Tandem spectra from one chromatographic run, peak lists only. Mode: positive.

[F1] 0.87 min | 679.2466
365.1342	100
337.1057	56
366.1362	23
338.1139	11
367.1424	6
339.0997	4
366.0493	3
332.9009	3
339.1349	3
385.0169	3
522.0333	3
365.0408	2
344.1544	2
192.0213	2

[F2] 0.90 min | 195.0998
195.0992	100
190.9683	13
171.9485	8
133.0850	6

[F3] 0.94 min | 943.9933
738.7904	100
337.0931	92
526.4955	86
592.7372	83
376.8894	56
941.4164	56
683.0339	50
931.0284	47
320.9221	41
751.6793	29
120.9944	27

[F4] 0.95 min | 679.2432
365.1354	100
337.1065	73
366.1436	24
338.1044	24
365.0492	8
367.1541	7
367.1304	5
337.0183	4
190.0351	3
513.0459	3
364.9731	3
300.0802	3
247.0639	3
346.0805	3

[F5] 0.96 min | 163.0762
163.0732	100
147.0641	21
104.9891	20
105.0382	20
100.0625	18
109.1012	16
146.0863	5

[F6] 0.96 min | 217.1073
183.1095	100
207.0374	49
118.9924	46
172.1031	42
100.0626	41
198.0632	37
144.0660	14
152.1146	14

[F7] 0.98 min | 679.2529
365.1368	100
337.1024	44
366.1404	16
338.1095	16
367.1444	9
337.0247	5
370.8961	5
365.0304	4
163.0843	3
355.9009	3
209.0634	3
339.1076	3
216.1046	3
335.0774	3

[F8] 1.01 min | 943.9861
943.9831	100
811.3415	11
326.9648	9
259.1025	8
365.8644	8
768.8226	7
589.8152	7
721.9315	7
764.0425	6
545.9704	5
537.7525	4
286.0766	4
337.1234	3
376.3747	3

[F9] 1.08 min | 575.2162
365.1405	100
337.1043	52
338.1177	28
365.0591	28
233.0740	22
366.1364	18
261.0895	16
365.0354	15
187.0081	13
165.9749	13
297.0454	13
234.0371	12
372.0503	11
221.0260	11

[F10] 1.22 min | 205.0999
188.0661	100
205.0972	37
146.0639	17
203.0858	8
189.0646	6
201.9566	6

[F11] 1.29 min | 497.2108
337.1075	100
338.1030	26
249.0425	10
205.1108	10
149.0644	9
105.0359	8
217.0770	8
217.0432	8
495.2411	7
339.0516	7
337.9002	7
339.0981	7
356.1808	7
203.0636	7

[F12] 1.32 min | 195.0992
195.1018	100
164.1027	15
176.9951	15
177.0881	12
179.1154	10
180.0821	9
154.9676	8
178.1174	8

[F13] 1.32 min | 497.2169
337.1025	100
338.1037	28
337.0502	16
355.1928	8
149.0502	4
340.0681	4
257.0994	3
338.0374	3
451.1072	3
495.2909	3
208.0997	3
495.1320	3
338.8578	3
384.9748	3

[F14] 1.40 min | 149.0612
149.0604	100
105.0265	25
131.9962	7
112.3781	2

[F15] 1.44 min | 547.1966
337.1047	100
233.0768	30
338.1085	16
234.0826	5
545.2126	4
183.0955	4
433.1997	4
235.0811	4
339.0992	4
359.1541	4
217.0762	3
266.1095	3
232.1194	3
133.9741	3

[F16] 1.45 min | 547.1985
337.1024	100
338.1049	16
233.0814	16
365.1436	5
205.0403	4
234.0707	4
303.8927	4
374.0412	4
173.0301	3
526.0209	3
322.9415	3
489.1563	2
525.0881	2
339.1272	2

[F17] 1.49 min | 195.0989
195.0988	100
135.0481	13

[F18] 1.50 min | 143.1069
143.1087	100
125.1027	56
107.0897	18
84.9371	16
131.9819	16
120.0263	5
113.9597	4
121.0747	4
125.0255	3

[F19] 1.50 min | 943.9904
943.9854	100
454.9304	29
554.8517	15
453.9437	14
746.2407	13
432.9408	11
233.0747	11
551.2010	10
797.0714	9
339.2332	8
832.4291	7
429.2135	7
555.2200	6
597.8169	5

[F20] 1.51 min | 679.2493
365.1360	100
337.1028	54
366.1354	36
338.1031	7
337.0431	5
365.0301	4
367.1460	3
339.0957	2
364.8926	2

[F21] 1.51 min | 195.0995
195.0978	100
180.0309	13
151.0881	10
188.9699	8

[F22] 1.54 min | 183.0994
183.1028	100
165.1194	19
84.0767	15
141.9456	11
165.0895	11
167.0714	10
141.0295	9

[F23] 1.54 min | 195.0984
195.1006	100
138.0435	8
176.1506	8

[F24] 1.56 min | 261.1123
183.1200	100
233.0772	94
243.1571	81
161.0827	67
179.1081	46
197.0132	37

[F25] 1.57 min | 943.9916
944.0041	100
260.9049	9
416.4984	9
270.0547	8
423.9186	7
424.4789	7
487.0035	6
227.9049	6
491.8090	5
499.0617	5
771.9542	5
688.1356	5
476.0360	4
664.1335	4

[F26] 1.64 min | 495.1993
337.1057	100
338.0848	12
338.1120	12
181.0845	4
339.0743	4
288.6907	4
338.9747	4
339.1784	4
356.2100	3
255.0919	3
228.9459	3
263.0422	3
356.1325	3
479.1034	2

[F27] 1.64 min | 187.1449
187.1422	100
163.9396	17
151.0793	14
170.0929	13
169.1326	13
118.9680	12
171.0786	12
124.1091	11
169.0900	11

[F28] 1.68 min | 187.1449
187.1443	100
170.1224	22
159.9259	21
169.1204	21
155.0267	13
181.9550	11

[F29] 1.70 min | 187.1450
187.1422	100
170.1079	24
168.0714	18
171.0795	18
152.1087	16
181.9462	16
129.0921	13
170.0740	11

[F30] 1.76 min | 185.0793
185.0767	100
161.0993	12
85.0653	10
108.0811	9
157.0930	8
160.9615	8
113.0943	8
163.1212	8
163.9414	7
116.9673	6
114.9665	5

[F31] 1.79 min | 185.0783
185.0800	100
95.0868	9
138.0882	8
167.0637	7
170.0386	7
85.0621	7
98.9829	7
84.9617	6
166.0448	6
166.0920	6
97.0627	6
168.1245	3

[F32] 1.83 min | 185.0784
185.0805	100
126.0690	12
167.1488	11
154.0809	9
167.0336	9
140.9822	7
83.0874	7
181.9554	7
169.1360	6
96.0848	6
85.1034	6
167.1124	6
180.0123	4

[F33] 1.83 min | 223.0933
223.0912	100
213.9874	11
149.0928	10
164.0648	9
105.0363	8
195.1903	8
125.0853	7
108.0483	7
205.0895	6
203.0555	6
213.0564	5
124.0477	5
196.1578	5

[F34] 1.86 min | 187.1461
187.1446	100
169.1276	10
129.0895	7
182.9788	4
159.9749	4
110.0571	4
141.1069	3
170.1232	3
152.1115	2
159.0616	1

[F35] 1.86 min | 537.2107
337.1025	100
338.1057	27
365.1432	12
219.0457	7
351.1540	6
224.1279	6
366.1160	6
255.1648	5
225.1202	5
251.1436	4
397.1486	4
209.1238	4
355.1063	4
340.0154	4

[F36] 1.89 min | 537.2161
337.1071	100
338.1077	19
365.1415	16
248.9228	8
225.1102	7
149.0679	6
312.1935	6
267.1099	6
279.1169	6
224.2167	5
339.0937	5
519.0120	5
275.1304	5
535.1733	5

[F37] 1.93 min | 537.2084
337.1071	100
338.1035	23
365.1438	16
337.0094	8
339.0933	7
223.0943	7
366.1276	4
220.0824	4
196.0937	4
321.0522	4
225.1215	3
261.0856	3
203.1480	3
233.1349	3

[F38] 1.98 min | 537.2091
337.1046	100
338.1064	20
365.1363	17
225.1036	7
338.0653	6
339.1051	4
366.1509	4
243.0596	4
97.0296	4
204.0463	4
160.1500	4
223.0969	4
337.0339	3
267.1197	3

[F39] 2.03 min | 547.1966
337.1017	100
338.1117	25
233.0799	23
339.0772	4
321.9496	4
376.1204	4
243.0775	4
339.1096	4
372.2362	3
175.1294	3
302.1428	3
386.0703	3
365.1179	3
403.0723	3

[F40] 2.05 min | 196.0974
125.0195	100
132.0712	55
169.1134	54
168.0991	45
179.1120	39
180.1318	37
127.1224	34

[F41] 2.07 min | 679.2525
365.1347	100
337.1043	42
366.1435	20
338.1044	6
365.0464	6
367.1543	6
337.0399	4
338.0263	3
366.1085	3
233.1711	2

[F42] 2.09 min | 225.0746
225.0742	100
197.1320	8
171.1566	7
199.1614	5
223.1573	5
127.1096	5
207.1058	5
107.0750	5
216.9847	5
144.9634	4
206.0489	3
209.1498	3

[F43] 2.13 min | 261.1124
261.1096	100
233.0381	12
116.0773	11
186.0384	10
168.0981	10
159.1270	9
120.0769	9
227.0728	8
201.1112	8
214.1424	7
91.0540	7
225.1033	7
242.1042	7
169.1417	6

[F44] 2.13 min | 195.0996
195.0967	100
151.1056	16
150.0923	15
179.0058	13
179.0764	12
171.1026	12
169.0515	10

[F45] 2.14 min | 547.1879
337.1061	100
338.1064	28
233.0769	14
321.1136	4
338.9715	4
365.1253	4
245.0780	3
253.1265	3
351.2060	3
348.2693	3
194.1175	3
505.3211	3
204.0636	3
354.1001	3

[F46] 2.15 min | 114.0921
114.0906	100
114.0573	21
114.1302	16
113.9667	5

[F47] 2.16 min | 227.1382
227.1386	100
211.1021	18
209.1070	12
209.1427	11
209.0806	11
149.0598	10
163.1217	10
218.1340	9
185.0808	9
185.0522	8
211.0737	7
125.0261	7
208.0978	7
191.1812	7

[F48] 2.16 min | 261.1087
116.0712	100
189.0560	84
243.1199	76
227.1688	67
199.0216	65
225.1105	58
231.1047	58
215.1283	51
232.0541	51
129.0952	50
105.0373	48
217.0617	44
116.0511	43
244.1241	43

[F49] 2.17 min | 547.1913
337.1044	100
338.1158	16
233.0841	15
345.1997	4
503.2102	4
545.3043	4
328.1410	3
229.9299	3
172.1401	3
336.1264	3
238.9904	3
234.1104	3
339.1178	3
472.9499	3

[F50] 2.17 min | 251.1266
247.0973	100
221.0499	76
231.0491	74
248.0714	73
116.0240	71
197.0096	67
225.1849	65
179.1027	64
207.0484	61
217.0959	60
234.1177	60
105.0255	55
226.0196	55
109.0996	49

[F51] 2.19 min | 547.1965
337.1029	100
338.1061	30
337.0483	14
365.1193	14
233.0792	12
270.1245	6
232.1479	6
244.1355	6
233.0488	5
181.0497	5
215.0387	5
369.1526	5
309.1284	5
271.0873	4

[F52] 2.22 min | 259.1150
214.1380	100
242.1361	57
100.0667	44
242.1829	36
216.1650	36
243.1139	35
196.1198	35
200.1286	33
194.0793	29
169.0704	29
155.0685	26
165.0729	25
177.0151	25
187.1003	25

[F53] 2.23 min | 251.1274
251.1268	100
237.0378	10
234.0005	9
232.1470	8
205.0896	8
197.1176	8
234.1113	8
207.1418	8
217.0797	7
230.0289	7
233.0694	7
210.0698	6
105.0158	6
188.1116	6

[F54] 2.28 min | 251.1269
251.1293	100
150.0609	5
245.1072	4
151.0913	4
173.1377	4
105.0263	4
172.0988	4
169.1191	4
125.1037	3
219.1052	3
204.0945	3
234.1380	3
189.1228	2
204.0654	2

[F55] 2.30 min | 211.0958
149.0563	100
105.0310	18
123.0387	18
106.0199	16
193.0897	14
121.0944	12
192.0655	12
197.0240	11
193.1187	11
125.0642	10
133.1058	10
151.1450	10
165.1124	10
163.0766	10

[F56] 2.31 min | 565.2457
251.1239	100
252.1310	25
337.1037	23
303.0792	12
365.1378	10
435.1364	6
151.0446	6
273.1088	5
250.0079	5
565.2495	5
222.1128	5
338.1086	5
245.0187	5
355.1906	4

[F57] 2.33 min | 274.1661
274.1693	100
228.1673	19
211.1570	19
239.0904	11
177.0947	11
256.1657	10
258.1596	10
212.9622	9
221.0723	9
240.1798	9
255.1409	9
198.1186	8
210.1322	8
222.1193	8

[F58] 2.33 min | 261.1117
160.9902	100
116.0726	94
183.1092	94
209.1000	92
259.1388	88
242.0919	86
109.0657	83
139.0839	83
207.0222	81
216.0322	79
227.1575	74
167.1135	73
196.1674	73
224.1057	71

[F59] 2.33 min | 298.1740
298.1764	100
114.0613	17
280.1694	14
124.0933	10
257.2529	10
279.1749	9
266.1372	8
280.1346	8
174.0525	8
208.1110	7
279.0992	7
143.1217	7
191.0791	7
262.1570	7

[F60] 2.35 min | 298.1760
298.1765	100
280.1688	17
282.1656	10
281.1806	9
257.2488	8
276.1089	7
192.1243	7
296.1484	7
262.1302	7
239.2274	6
105.0744	6
197.0631	6
179.0642	6
179.0115	5

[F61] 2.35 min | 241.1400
241.1385	100
178.0979	19
223.1391	19
165.0878	12
176.0651	11
117.0827	11
154.0523	10
176.0510	10
195.1110	10
132.0965	10
114.0701	9
121.1040	9
205.0854	9
197.1309	9

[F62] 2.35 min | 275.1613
275.1582	100
178.1250	24
258.1426	20
131.0830	16
273.1747	16
161.1309	14
161.0989	12
100.0317	12
228.1225	12
240.1315	12
183.1024	12
104.0635	11
237.1377	11
239.1117	11

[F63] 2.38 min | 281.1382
281.1364	100
185.1253	24
106.0403	19
219.2128	18
132.0831	18
133.0990	17
218.0438	17
238.9982	17
203.1241	16
264.1798	16
259.9797	16
183.1017	16
247.2125	15
213.1700	15

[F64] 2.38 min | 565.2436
251.1266	100
303.0750	44
435.1240	31
337.1081	29
304.0978	20
365.1370	16
366.1248	15
337.0765	15
217.9971	12
243.0339	12
249.0823	11
252.1241	11
254.1455	11
323.1143	11

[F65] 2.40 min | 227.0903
209.0795	100
181.0442	71
155.0800	53
149.0620	43
140.0366	41
107.0493	31
122.9935	30
150.1187	28
155.0493	28
182.0556	26
209.1595	26
97.0668	25
121.0649	25
150.0497	25

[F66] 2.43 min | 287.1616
287.1633	100
213.1098	29
270.0821	20
224.1651	19
242.1795	18
113.1315	17
111.0965	16
163.0784	15
269.1766	14
121.1085	14
205.1301	14
223.0985	14
172.1295	13
133.0810	12

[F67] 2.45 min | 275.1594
275.1615	100
151.0795	14
173.1136	14
169.0736	13
146.1102	13
241.1447	13
116.0980	11
143.0430	10
215.0278	10
239.1433	10
232.0420	10
257.1338	10
197.1271	10
211.1142	10

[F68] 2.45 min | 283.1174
283.1188	100
265.1419	11
143.1077	10
97.0969	9
265.2625	7
98.1077	7
109.1027	6
121.0983	6
281.1246	6
281.1067	5
279.0615	5
236.1578	5
113.0931	5
105.0667	4

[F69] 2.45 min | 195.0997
195.0975	100
138.0655	11
172.9806	10
137.0530	9
83.0526	8
120.1153	6
121.0638	5
179.1150	3

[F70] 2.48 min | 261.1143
243.1048	100
227.1220	66
193.0485	63
157.1077	56
139.0748	54
182.1028	53
207.1133	51
151.0888	49
245.1281	48
110.1001	47
217.1612	43
214.1684	42
97.1041	41
149.0563	41

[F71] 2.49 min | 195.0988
195.0991	100
120.0795	19
178.0797	11
166.0886	10
125.0888	10
125.0275	9
189.1048	8
121.1086	7
148.0801	7
179.0466	7
179.1439	6
170.9258	6
177.0355	6
190.9971	5

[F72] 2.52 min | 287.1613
287.1615	100
242.1772	10
125.0671	9
251.1296	9
269.1479	9
208.1263	8
181.1190	7
185.1212	7
171.0829	7
226.1399	7
85.0418	7
260.8939	6
285.0811	6
125.0954	6

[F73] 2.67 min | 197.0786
197.0779	100
133.1033	5
161.0993	4
139.0392	3
163.0807	2
133.0739	2
152.1064	2
179.1140	2
113.0641	2
85.0930	2
105.0342	2
105.0680	2
151.0416	2
137.0939	1

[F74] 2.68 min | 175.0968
157.0879	100
156.0996	88
95.0861	70
157.0005	68
99.0803	66
148.0449	50

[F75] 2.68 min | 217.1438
217.1435	100
125.0987	26
201.1181	24
198.1136	24
137.1006	16
104.9976	15
170.1219	15
156.1210	15
164.0838	15
199.0968	15
97.0989	14
143.0335	13
152.0883	13
130.9997	12

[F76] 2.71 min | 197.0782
197.0784	100
180.0987	21
179.1046	20
133.1084	11
105.0306	11
181.0375	10
152.0792	8
178.1181	8
178.0992	5
155.0616	4
95.0864	3
187.9003	3

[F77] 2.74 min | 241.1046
241.1008	100
225.1185	10
223.1390	9
115.1108	8
217.0745	7
229.0522	7
225.0945	7
101.0560	6
183.1146	6
198.1649	5
179.0787	5
233.0587	5
177.1366	5
151.1137	5

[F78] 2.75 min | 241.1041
241.1036	100
222.1135	19
207.1371	12
225.0739	12
164.0809	12
151.0782	11
93.0702	10
225.1249	10
235.0883	10
177.9478	10
101.0265	9
124.0638	9
217.0793	9
212.0913	9

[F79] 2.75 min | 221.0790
221.0805	100
133.0918	6
202.1164	6
163.0612	6
105.0356	5
198.1533	5
125.0997	5
205.1097	5
209.1610	5
174.0740	4
205.0964	4
151.0777	4
204.1349	2

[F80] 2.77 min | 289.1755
289.1786	100
287.2139	13
272.1464	12
85.0400	11
244.1645	10
254.1187	10
253.1660	9
171.0965	8
210.1126	8
254.1404	8
138.1039	8
153.0900	7
189.1166	7
125.0953	6

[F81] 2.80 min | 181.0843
181.0805	100
120.0642	14
145.0637	14
140.9499	13
163.0713	12
135.0800	12
165.0370	12
135.1211	11
170.9918	11
84.9302	10
109.1037	10
164.0766	10
159.9667	10
133.0813	9

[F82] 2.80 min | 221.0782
221.0755	100
131.0731	24
201.0381	21
205.1260	21
169.1249	18
129.0964	18
141.0336	17
107.9777	16
163.0802	16
202.1392	16
204.0667	16
202.1635	15
177.1202	15
204.0877	15

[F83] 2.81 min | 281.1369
281.1407	100
265.1369	30
178.0845	20
130.0459	18
263.1324	17
225.1287	15
225.0989	15
100.0343	14
123.0812	14
260.0701	14
83.0538	13
123.0448	13
177.1063	13
121.0927	12

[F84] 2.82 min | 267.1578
267.1549	100
249.1140	52
265.1053	23
167.1086	21
114.0687	20
265.1351	16
249.0470	14
109.0704	12
218.0944	10
135.0735	10
121.0633	10
141.0904	10
159.0848	10
248.1177	10

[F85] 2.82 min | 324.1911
324.1951	100
114.0672	61
305.1457	12
185.1503	11
322.1963	10
246.1189	9
198.1216	9
191.0973	9
223.0895	8
322.1541	8
114.0340	8
264.1929	8
202.0946	8
226.1619	8

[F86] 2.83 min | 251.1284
234.1221	100
235.1003	45
93.0724	43
172.0832	36
108.0375	35
222.1235	35
207.1024	34
202.0607	32
172.0372	31
247.0851	31
145.0548	29
177.0560	29
233.0893	28
234.1536	28

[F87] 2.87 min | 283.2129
283.2131	100
112.0900	47
95.0887	13
225.1148	10
123.0407	8
167.0609	6
265.2495	6
207.1048	6
266.1389	5
181.0507	5
235.0877	5
265.1386	5
237.1790	4
163.1512	4

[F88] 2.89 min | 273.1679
273.1671	100
256.1890	7
257.1583	7
197.0509	6
131.0829	5
239.1312	5
114.0897	5
210.1770	5
223.0470	5
86.0502	5
149.0545	5
154.0915	5
165.1190	5
184.1369	5

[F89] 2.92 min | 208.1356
208.1338	100
121.0653	61
151.0677	31
192.1449	26
151.1109	21
127.1116	20
138.0923	18
95.0881	17
120.9831	14
123.0841	14
161.0964	14
100.0493	13
173.1337	13
173.0916	12

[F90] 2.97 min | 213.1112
150.0709	100
197.1162	92
194.1170	88
170.1144	83
162.0014	69
141.0439	63
177.0852	63
126.0956	61
196.0911	60
185.1430	58
97.1038	56
123.0993	55
177.1636	55
152.1102	54

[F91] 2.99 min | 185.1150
185.1116	100
95.0864	15
139.1086	12
111.0470	11
173.0789	9
97.1044	9
151.0800	8
141.9643	7
167.1105	6
167.1335	6
114.0932	6
168.1522	6
163.0752	6
156.1389	5

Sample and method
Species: Homo sapiens
Mass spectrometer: maXis
Preparation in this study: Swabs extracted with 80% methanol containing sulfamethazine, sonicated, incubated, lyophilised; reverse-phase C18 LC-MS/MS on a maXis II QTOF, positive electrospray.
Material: skin swab
Clinical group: deceased
Treatment: decomposition of donor body outdoors
Method: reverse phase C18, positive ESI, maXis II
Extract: 80% methanol
Dataset: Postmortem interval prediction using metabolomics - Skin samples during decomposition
